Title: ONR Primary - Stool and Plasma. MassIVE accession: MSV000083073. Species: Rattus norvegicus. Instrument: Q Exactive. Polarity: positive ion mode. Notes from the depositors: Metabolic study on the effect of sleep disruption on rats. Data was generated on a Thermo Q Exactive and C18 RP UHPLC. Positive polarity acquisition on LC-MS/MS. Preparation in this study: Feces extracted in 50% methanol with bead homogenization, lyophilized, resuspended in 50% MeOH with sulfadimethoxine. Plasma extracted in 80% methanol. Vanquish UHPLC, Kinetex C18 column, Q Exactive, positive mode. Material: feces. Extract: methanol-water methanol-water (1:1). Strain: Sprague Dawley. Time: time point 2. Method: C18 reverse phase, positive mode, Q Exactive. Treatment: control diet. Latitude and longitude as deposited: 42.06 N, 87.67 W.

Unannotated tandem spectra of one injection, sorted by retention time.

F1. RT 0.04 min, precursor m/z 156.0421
{"peak_list": {"72.938": 44, "74.097": 14, "90.948": 19, "94.979": 2, "108.959": 7, "113.964": 54, "114.966": 4, "115.964": 4, "122.918": 2, "130.063": 13, "131.974": 31, "132.977": 4, "156.042": 100}}

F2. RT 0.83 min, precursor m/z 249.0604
{"peak_list": {"84.081": 4, "160.076": 5, "230.102": 6, "249.061": 100}}

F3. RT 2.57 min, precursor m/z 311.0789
{"peak_list": {"55.940": 3, "70.066": 7, "72.081": 7, "82.068": 3, "84.081": 9, "86.097": 7, "104.901": 3, "105.070": 3, "110.072": 7, "120.081": 8, "129.102": 5, "131.086": 4, "136.077": 4, "311.079": 100}}

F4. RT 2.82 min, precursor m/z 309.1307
{"peak_list": {"70.066": 29, "72.082": 35, "86.097": 53, "99.874": 26, "102.881": 26, "120.081": 41, "159.116": 35, "171.117": 38, "225.110": 100, "251.126": 29}}

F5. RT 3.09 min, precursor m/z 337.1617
{"peak_list": {"54.895": 4, "70.066": 11, "72.081": 6, "86.097": 14, "94.000": 5, "101.894": 6, "120.081": 7, "139.049": 5, "172.052": 5, "219.149": 8, "223.975": 6, "310.318": 7, "319.155": 10, "337.161": 100}}

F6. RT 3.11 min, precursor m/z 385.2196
{"peak_list": {"70.066": 7, "72.082": 11, "86.097": 17, "91.019": 5, "132.077": 10, "141.100": 6, "385.220": 100}}

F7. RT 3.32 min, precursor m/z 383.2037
{"peak_list": {"70.066": 6, "72.081": 7, "208.171": 6, "226.045": 20, "383.203": 100}}

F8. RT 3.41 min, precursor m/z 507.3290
{"peak_list": {"70.066": 6, "72.081": 3, "86.097": 11, "140.068": 5, "507.330": 100}}

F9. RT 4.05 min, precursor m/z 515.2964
{"peak_list": {"50.337": 6, "52.576": 5, "53.497": 6, "116.271": 7, "130.809": 7, "379.811": 7, "497.289": 11, "515.289": 100}}

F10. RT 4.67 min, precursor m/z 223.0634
{"peak_list": {"56.966": 8, "81.070": 5, "83.930": 4, "91.058": 9, "95.086": 7, "101.927": 4, "106.875": 5, "107.086": 8, "139.956": 4, "145.101": 6, "163.148": 6, "166.086": 8, "181.101": 11, "195.962": 5, "207.032": 11, "209.011": 6, "215.120": 7, "223.063": 100}}

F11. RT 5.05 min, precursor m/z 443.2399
{"peak_list": {"81.070": 13, "95.086": 15, "109.101": 13, "121.101": 9, "133.101": 10, "145.101": 12, "147.117": 7, "149.096": 11, "159.117": 8, "161.132": 10, "172.140": 8, "173.133": 8, "189.126": 7, "240.063": 7, "275.764": 7, "386.742": 6, "443.235": 100}}

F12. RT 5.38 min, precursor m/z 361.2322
{"peak_list": {"63.037": 2, "95.086": 4, "97.101": 2, "107.086": 3, "119.086": 2, "135.117": 3, "147.118": 2, "188.153": 3, "221.022": 2, "325.214": 2, "361.233": 100}}

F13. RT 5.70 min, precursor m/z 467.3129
{"peak_list": {"86.097": 7, "99.990": 5, "104.107": 16, "184.074": 12, "227.924": 8, "394.741": 7, "467.313": 100}}

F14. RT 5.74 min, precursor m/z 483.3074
{"peak_list": {"55.938": 3, "81.070": 5, "90.055": 11, "142.938": 4, "164.802": 5, "184.073": 10, "200.864": 4, "298.153": 10, "358.051": 5, "437.261": 6, "483.307": 100}}

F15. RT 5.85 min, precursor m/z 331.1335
{"peak_list": {"89.986": 6, "331.134": 100}}

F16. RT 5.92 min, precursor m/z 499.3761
{"peak_list": {"187.147": 7, "205.159": 16, "404.092": 6, "435.127": 6, "499.382": 100}}

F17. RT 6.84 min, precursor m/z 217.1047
{"peak_list": {"105.070": 6, "107.085": 7, "109.066": 7, "121.101": 8, "133.101": 6, "157.027": 7, "161.097": 10, "217.104": 100}}

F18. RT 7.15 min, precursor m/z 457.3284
{"peak_list": {"58.059": 6, "95.086": 7, "107.086": 10, "108.128": 6, "109.102": 11, "149.132": 10, "169.854": 6, "356.138": 7, "457.328": 100}}

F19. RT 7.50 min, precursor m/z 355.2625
{"peak_list": {"79.021": 7, "81.070": 10, "83.086": 7, "91.058": 7, "93.037": 6, "95.016": 14, "95.086": 10, "105.070": 13, "107.086": 11, "109.101": 9, "119.086": 7, "121.102": 9, "131.088": 7, "133.101": 7, "145.102": 18, "159.117": 12, "159.131": 8, "161.132": 7, "201.165": 8, "213.163": 14, "261.183": 8, "355.261": 100}}

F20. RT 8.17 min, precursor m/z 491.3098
{"peak_list": {"159.102": 9, "248.266": 8, "341.241": 23, "380.985": 10, "491.310": 100}}

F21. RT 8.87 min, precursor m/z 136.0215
{"peak_list": {"65.981": 4, "94.900": 4, "95.061": 7, "107.085": 7, "109.077": 7, "116.075": 5, "136.021": 100}}

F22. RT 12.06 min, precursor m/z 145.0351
{"peak_list": {"62.930": 12, "84.960": 51, "97.008": 8, "102.971": 12, "103.956": 6, "120.981": 8, "121.966": 67, "122.019": 100, "145.035": 5}}
